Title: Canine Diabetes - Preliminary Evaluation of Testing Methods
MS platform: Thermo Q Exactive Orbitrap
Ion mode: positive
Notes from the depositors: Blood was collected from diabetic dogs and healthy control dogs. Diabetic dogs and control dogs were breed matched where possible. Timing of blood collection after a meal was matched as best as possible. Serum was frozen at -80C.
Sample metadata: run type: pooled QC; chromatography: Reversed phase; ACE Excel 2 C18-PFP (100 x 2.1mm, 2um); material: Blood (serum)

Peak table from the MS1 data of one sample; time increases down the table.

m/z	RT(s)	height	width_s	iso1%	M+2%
141.5627	525	3.3e5	2	-	-
210.1008	525	3.2e5	2	26	-
79.0177	525	3.0e5	1	-	-
313.0593	525	2.6e5	2	-	-
89.0597	526	5.0e5	1	-	-
150.0530	526	4.0e5	2	-	-
107.0702	526	1.6e6	3	5	-
142.1225	526	2.4e5	3	-	-
180.1590	526	1.8e6	3	10	-
208.0963	526	8.0e5	2	12	-
82.0221	526	5.1e5	2	-	-
130.5620	526	2.4e5	3	-	-
82.5371	526	4.4e5	1	-	-
208.1903	526	3.5e5	3	11	-
142.0698	527	8.2e5	3	-	-
213.1591	527	2.4e5	2	-	-
89.5066	527	1.2e6	3	-	-
82.0221	528	5.7e5	2	-	-
267.1197	528	3.2e5	2	16	-
319.1280	528	3.0e5	2	16	-
111.5367	528	4.4e5	94	-	-
102.0058	528	2.7e5	8	-	-
147.0620	528	2.3e5	2	-	-
153.0907	529	7.8e5	2	10	-
158.5700	529	2.7e5	2	15	-
155.1063	529	1.1e6	2	9	-
329.1562	529	3.6e5	2	19	-
159.5357	529	2.5e5	2	-	-
180.0491	530	1.0e6	2	21	-
168.5411	530	2.6e5	2	-	-
268.1900	530	2.5e5	2	20	-
235.0934	530	5.6e5	2	12	-
91.0242	530	2.5e5	47	-	-
99.0138	531	2.8e5	20	-	-
89.5067	531	1.3e6	3	-	-
79.0178	531	3.4e5	3	-	-
202.1433	531	2.3e5	2	12	-
110.5217	532	8.9e5	93	-	-
139.0751	532	6.0e5	2	11	-
253.1040	532	4.9e5	3	14	-
109.0224	532	6.3e5	48	-	-
82.5371	532	4.4e5	13	-	-
179.0633	532	3.1e5	3	16	-
231.1221	532	2.8e5	2	13	-
79.0178	532	3.1e5	2	-	-
245.1377	533	2.9e5	2	15	-
89.5066	533	1.3e6	1	-	-
283.0069	533	7.5e5	2	14	95
83.5169	533	2.4e5	4	-	-
452.7367	533	2.7e5	3	62	-
216.1589	533	2.3e5	2	16	-
82.0221	533	6.0e5	5	-	-
238.1073	534	3.1e5	2	15	-
264.1950	534	2.3e5	2	22	-
89.5067	534	1.3e6	2	-	-
102.5322	534	6.7e5	94	-	-
201.1117	534	3.0e5	5	15	-
239.0884	535	1.8e6	2	12	1
217.1065	535	6.2e5	3	10	-
123.0488	535	5.9e5	27	-	-
271.1145	535	4.6e5	2	11	-
238.0977	535	2.3e5	2	-	-
82.0221	536	6.2e5	4	-	-
155.1063	536	5.5e5	4	-	-
102.0071	536	3.0e5	9	-	-
137.0959	536	2.6e5	2	-	-
253.1767	536	2.4e5	2	15	-
280.1747	536	2.8e5	2	15	-
304.2110	537	7.3e5	2	19	-
285.1302	537	3.8e5	3	14	-
309.2263	537	2.9e5	4	-	-
89.5067	537	1.4e6	2	-	-
196.0600	537	9.4e5	2	9	-
190.0834	537	7.6e5	2	10	-
139.0177	537	7.5e5	147	-	-
92.5223	537	4.8e5	16	-	-
185.1280	537	4.4e5	2	9	-
167.1063	537	4.3e5	2	9	7
168.1017	537	3.0e5	2	10	-
121.0283	537	2.6e5	2	-	-
331.2081	537	2.4e5	4	20	-
109.0416	537	2.4e5	25	-	-
213.1591	537	2.3e5	2	15	-
158.5336	537	3.9e5	2	11	-
111.5218	537	2.3e5	41	-	-
129.1272	538	1.1e6	2	10	-
70.0125	538	9.9e5	9	-	-
153.0543	538	5.0e5	3	8	-
111.1166	538	2.6e5	2	10	-
260.1850	538	1.2e6	2	14	-
229.1427	538	3.7e5	2	-	-
89.5067	539	1.3e6	3	-	-
363.2367	540	2.4e5	4	18	-
213.1116	540	1.9e6	2	13	1
258.1694	540	1.7e6	2	14	-
230.1381	540	1.7e6	2	10	-
244.1537	540	5.6e5	2	16	-
255.1584	540	4.2e5	2	10	-
345.2263	540	3.2e5	2	22	-
167.0595	540	2.5e5	2	19	-
329.1257	540	2.3e5	2	-	-
151.0751	541	1.9e6	2	10	-
291.1795	541	1.6e6	2	16	-
123.0802	541	1.3e6	2	4	-
173.1169	541	9.6e5	2	10	-
141.0907	541	5.9e5	3	8	-
206.0934	541	5.1e5	2	19	-
165.0667	541	2.4e5	2	20	-
310.1527	541	2.3e5	1	39	-
193.5662	541	2.3e5	2	33	-
79.0178	541	3.1e5	4	-	-
103.0314	541	4.0e5	47	-	-
89.5066	541	1.1e6	1	-	-
207.1586	541	5.7e5	2	12	-
224.1851	541	3.1e5	2	6	-
139.0751	541	2.3e5	3	-	-
139.1115	541	1.2e6	2	10	-
148.0698	541	4.6e5	2	-	-
154.0517	541	3.9e5	2	20	-
304.2111	541	3.1e5	2	16	-
159.5778	541	2.4e5	2	16	-
329.1561	542	3.1e5	2	15	-
185.0230	542	3.7e5	47	-	-
82.5371	543	3.9e5	6	-	-
221.6087	543	3.7e5	4	-	-
155.1063	543	1.4e6	2	10	-
89.5067	543	1.3e6	1	-	-
70.0125	543	9.4e5	10	-	-
137.0959	543	8.0e5	2	9	-
158.5700	543	3.0e5	2	14	-
138.0568	543	2.4e5	2	-	-
104.0301	543	1.5e6	47	-	-
112.0178	543	9.7e5	48	-	-
82.0221	543	5.9e5	7	-	-
147.0620	543	2.7e5	4	-	-
265.1040	544	8.7e5	2	14	-
202.1223	544	6.6e5	3	15	-
243.1222	544	2.8e5	2	15	-
102.0066	544	2.9e5	6	-	-
109.5215	544	3.8e5	46	-	-
89.5067	545	1.3e6	2	-	-
153.0907	545	3.3e5	3	11	-
139.1115	545	1.1e6	2	9	-
148.0698	545	3.1e5	2	-	-
95.0438	545	2.7e5	46	-	-
89.5066	545	1.2e6	1	-	-
156.5593	545	9.8e5	2	14	-
159.5778	545	3.0e5	2	-	-
255.1196	546	1.8e6	2	13	-
165.5646	546	4.4e5	2	17	-
271.1648	546	2.9e5	3	16	-
250.1642	546	2.5e5	2	-	-
173.1169	546	8.2e5	2	12	-
147.0620	546	2.7e5	2	-	-
246.1694	547	9.2e5	2	9	-
119.0854	547	4.5e5	2	10	-
79.0178	547	2.9e5	4	-	-
183.1012	547	1.8e6	2	12	-
137.0959	547	7.3e5	2	9	-
273.1690	547	4.2e5	2	13	-
232.1537	547	3.6e5	2	12	-
191.1063	547	3.2e5	2	13	-
169.0455	547	2.8e5	2	18	-
140.5460	547	2.4e5	2	-	-
165.0908	547	2.4e5	2	-	-
149.5515	547	2.3e5	2	-	-
280.0849	547	2.3e5	2	-	-
181.5726	547	4.5e5	2	26	-
89.5067	548	1.2e6	2	-	-
82.5371	548	4.0e5	3	-	-
99.0138	548	2.5e5	6	-	-
82.0221	548	5.7e5	2	-	-
329.1563	548	2.9e5	3	17	-
148.0517	548	3.3e5	2	-	-
92.5223	548	4.2e5	6	-	-
138.5544	549	4.1e5	2	-	-
94.0451	549	1.6e6	47	-	-
82.0220	549	5.8e5	1	-	-
102.0609	549	3.1e5	25	-	-
79.0178	549	2.6e5	2	-	-
270.1692	549	3.8e5	3	12	-
265.1039	549	2.8e5	2	-	-
277.0933	550	1.1e6	1	20	-
237.1015	550	5.5e5	2	17	-
243.1225	550	2.9e5	2	-	-
528.2791	550	2.8e5	2	58	-
167.1064	550	2.4e5	7	-	-
185.0586	550	3.4e5	2	19	-
312.1110	550	8.0e5	2	16	-
111.5407	550	7.9e5	3	-	-
148.5706	550	5.5e5	2	-	-
169.0841	550	3.9e5	2	32	-
79.0178	550	3.3e5	2	-	-
327.0750	550	2.5e5	2	-	-
83.0492	550	2.4e5	2	-	-
101.0597	551	1.4e6	2	14	-
197.1168	551	9.0e5	2	12	-
503.2156	551	8.7e5	2	25	7
328.0833	551	6.3e5	2	19	22
278.1954	551	4.9e5	2	16	-
317.0899	551	4.2e5	2	18	-
179.0690	551	3.8e5	2	21	-
509.2323	551	8.5e5	2	26	6
164.5456	551	4.5e5	2	16	-
105.0909	551	4.4e5	2	-	-
242.1380	551	1.2e6	3	12	-
82.0221	551	3.7e5	2	-	-
157.0857	551	3.5e5	2	-	-
225.1116	551	3.4e5	4	-	-
247.0936	551	6.5e5	5	19	-
271.0942	551	2.5e5	3	-	-
247.1072	551	4.6e5	2	14	-
148.0690	551	3.2e5	2	-	-
230.1381	552	7.4e5	2	12	-
213.1116	552	6.2e5	2	12	-
459.1893	552	6.0e5	1	21	-
277.1024	552	5.6e5	2	16	-
283.0488	552	2.5e5	4	-	-
235.0934	552	1.3e6	2	11	-
465.2064	552	6.6e5	1	20	-
202.1433	552	4.5e5	2	11	-
139.1116	552	1.5e6	2	11	-
231.1222	552	7.4e5	2	14	-
157.0559	552	4.5e5	4	22	-
175.1325	552	4.1e5	2	10	-
352.1645	552	2.6e5	2	22	-
198.1483	552	3.1e5	2	14	-
227.0581	552	2.3e5	3	-	-
84.0637	553	8.5e5	5	10	-
302.1372	553	6.4e5	3	31	-
80.9479	553	5.4e5	2	-	-
443.1619	553	4.9e5	2	-	-
107.0854	553	1.0e6	2	11	-
399.1851	553	5.4e5	2	37	27
97.1011	553	1.2e6	2	9	-
431.1351	553	1.2e6	2	22	17
135.0803	553	1.0e6	2	10	-
625.2494	553	4.7e5	2	29	-
430.1270	553	7.7e5	2	-	-
211.0936	553	3.4e5	2	-	-
255.0572	553	2.8e5	2	9	-
206.1383	553	2.6e5	2	-	-
81.5204	553	1.7e6	1	-	-
325.0836	553	3.4e5	3	-	-
217.0904	553	2.6e5	2	23	-
152.5568	554	3.5e5	3	-	-
147.0708	554	6.7e5	4	-	-
210.0815	554	2.6e5	3	-	-
206.0808	554	1.6e6	2	13	-
166.5676	554	4.3e5	4	-	-
134.5462	554	1.2e6	4	-	-
143.5516	554	1.1e6	4	-	-
309.1115	554	3.8e5	4	-	-
268.0849	555	1.1e6	4	-	-
177.0907	555	2.5e5	2	14	-
235.0935	555	9.9e5	1	13	-
230.1381	555	5.0e5	2	14	-
163.5439	555	2.7e5	2	25	-
167.0594	555	2.6e5	2	16	-
159.5778	556	1.0e6	2	16	-
82.0221	556	5.7e5	3	-	-
148.0698	556	5.5e5	2	-	-
121.1011	556	2.5e5	2	-	-
90.5067	556	2.3e5	2	-	-
89.5067	556	1.2e6	2	-	-
82.5371	556	3.5e5	3	-	-
195.0999	556	2.9e5	4	-	-
155.1064	557	1.9e6	2	10	-
137.0959	557	5.3e5	2	11	-
167.5752	557	4.9e5	2	20	-
147.5638	557	4.2e5	2	-	-
252.0901	557	2.5e5	2	-	-
275.1011	557	1.5e6	2	11	-
279.1196	557	2.9e5	4	17	-
298.1771	557	2.6e5	2	20	-
253.1193	557	1.7e6	2	11	-
91.0242	557	2.3e5	26	-	-
89.5067	558	1.4e6	2	-	-
70.0125	558	9.3e5	25	-	-
145.0350	558	6.6e5	45	-	-
199.9871	558	5.2e5	89	-	-
91.0274	559	1.2e6	88	-	-
82.0221	559	6.2e5	3	-	-
158.9610	559	5.0e5	88	-	-
97.9913	559	4.6e5	88	-	-
154.9899	559	4.5e5	87	-	-
92.5223	559	4.4e5	19	-	-
103.0314	559	4.3e5	26	-	-
223.0935	559	2.6e5	2	14	-
171.1488	559	1.8e6	3	9	-
183.0778	559	1.5e6	2	7	-
83.5168	559	2.5e5	1	-	-
97.5144	559	2.8e5	23	-	-
82.5371	560	3.5e5	3	-	-
170.5748	560	5.7e5	2	16	-
168.0672	560	1.1e6	2	16	-
197.1167	560	9.4e5	2	11	-
157.0857	560	9.1e5	2	10	-
179.1062	560	4.9e5	2	10	-
260.1850	560	4.8e5	2	15	-
167.5751	560	2.4e5	2	-	-
237.1091	560	1.7e6	2	12	-
101.0599	560	1.3e6	3	-	-
89.5066	560	1.3e6	1	-	-
208.1539	560	9.0e5	3	10	-
156.0672	560	2.8e5	3	-	-
99.0138	560	2.6e5	8	-	-
79.0178	560	2.5e5	2	-	-
131.1065	561	5.5e5	3	8	-
143.9965	561	4.0e5	26	-	-
170.0464	561	3.2e5	2	16	-
83.5169	561	2.3e5	3	-	-
89.5066	562	1.4e6	3	-	-
82.0221	562	5.9e5	3	-	-
90.5067	562	2.3e5	2	-	-
206.0807	562	2.8e5	2	13	-
82.5371	562	3.7e5	4	-	-
185.0230	563	3.7e5	46	-	-
278.2107	563	2.7e5	2	18	-
79.0178	563	2.6e5	2	-	-
90.5067	563	2.4e5	1	-	-
99.0138	564	2.7e5	3	-	-
251.1611	564	2.3e5	2	16	-
243.1562	564	2.8e5	2	-	-
147.5638	564	2.6e5	2	-	-
89.5066	565	1.3e6	1	-	-
173.1168	565	1.0e6	2	9	-
137.0959	565	5.6e5	3	10	-
167.5752	565	3.9e5	2	21	-
109.1012	565	1.7e6	2	9	-
82.5371	566	4.0e5	4	-	-
79.0178	566	2.7e5	3	-	-
267.1196	566	2.6e5	3	-	-
90.5067	566	2.4e5	2	-	-
208.0389	566	4.8e5	131	9	-
223.1321	566	4.1e5	4	16	-
245.1141	566	2.2e5	4	14	-
168.0158	567	2.9e5	46	-	-
216.1589	567	4.0e5	2	15	-
198.1483	567	2.8e5	2	13	-
79.0178	567	2.4e5	2	-	-
345.2262	568	4.7e5	2	17	-
171.9926	568	4.5e5	88	-	-
89.5066	568	1.4e6	4	-	-
139.0177	568	7.3e5	89	-	-
82.0221	568	6.0e5	3	-	-
102.0607	568	3.0e5	17	-	-
90.5067	568	2.5e5	2	-	-
239.1250	568	2.6e5	5	-	-
173.1168	569	3.0e5	2	11	-
327.2156	570	2.7e5	3	22	-
82.0221	570	5.8e5	4	-	-
99.0138	570	2.3e5	8	-	-
405.2011	570	1.1e6	2	23	5
245.1377	571	1.2e6	2	13	-
183.0723	571	3.0e5	5	22	-
89.5066	571	1.3e6	2	-	-
95.0438	571	2.7e5	17	-	-
82.5371	571	3.4e5	2	-	-
83.5168	571	2.3e5	2	-	-
267.1197	572	5.4e5	5	-	-
223.1322	572	4.2e5	4	14	-
249.1091	572	3.2e5	5	-	-
227.1271	572	5.6e5	5	13	-
95.0438	572	2.5e5	3	-	-
148.0698	572	1.1e6	2	-	-
121.1011	572	6.1e5	2	10	-
168.5830	572	5.8e5	2	-	-
138.5544	572	2.3e5	2	-	-
218.2110	572	3.2e5	2	14	-
82.5371	573	3.5e5	2	-	-
90.5067	573	2.7e5	4	-	-
89.5067	573	1.3e6	2	-	-
82.0221	574	5.6e5	1	-	-
92.5223	574	4.3e5	9	-	-
242.1296	574	4.7e5	2	14	36
99.0138	574	2.6e5	23	-	-
83.5169	574	2.3e5	1	-	-
215.1273	575	2.6e5	2	-	-
89.5067	575	1.4e6	1	-	-
265.1040	575	2.3e5	2	13	-
182.9848	575	1.1e6	108	-	-
79.0178	575	2.5e5	3	-	-
82.5371	576	3.5e5	3	-	-
102.0065	576	3.2e5	5	-	-
89.5066	576	1.3e6	1	-	-
82.0221	576	6.1e5	4	-	-
79.0178	576	2.5e5	1	-	-
245.1378	577	4.5e5	2	14	-
185.1167	577	3.8e5	3	10	-
203.1273	577	3.6e5	2	-	-
90.5067	577	2.7e5	1	-	-
155.1063	577	1.5e6	2	9	-
147.0620	577	1.3e6	2	-	-
137.0959	577	3.0e5	2	13	-
109.1012	577	1.0e6	2	8	-
173.1169	577	6.2e5	2	12	-
167.5752	577	3.5e5	2	20	-
102.0613	578	3.0e5	8	-	-
89.5067	578	1.3e6	1	-	-
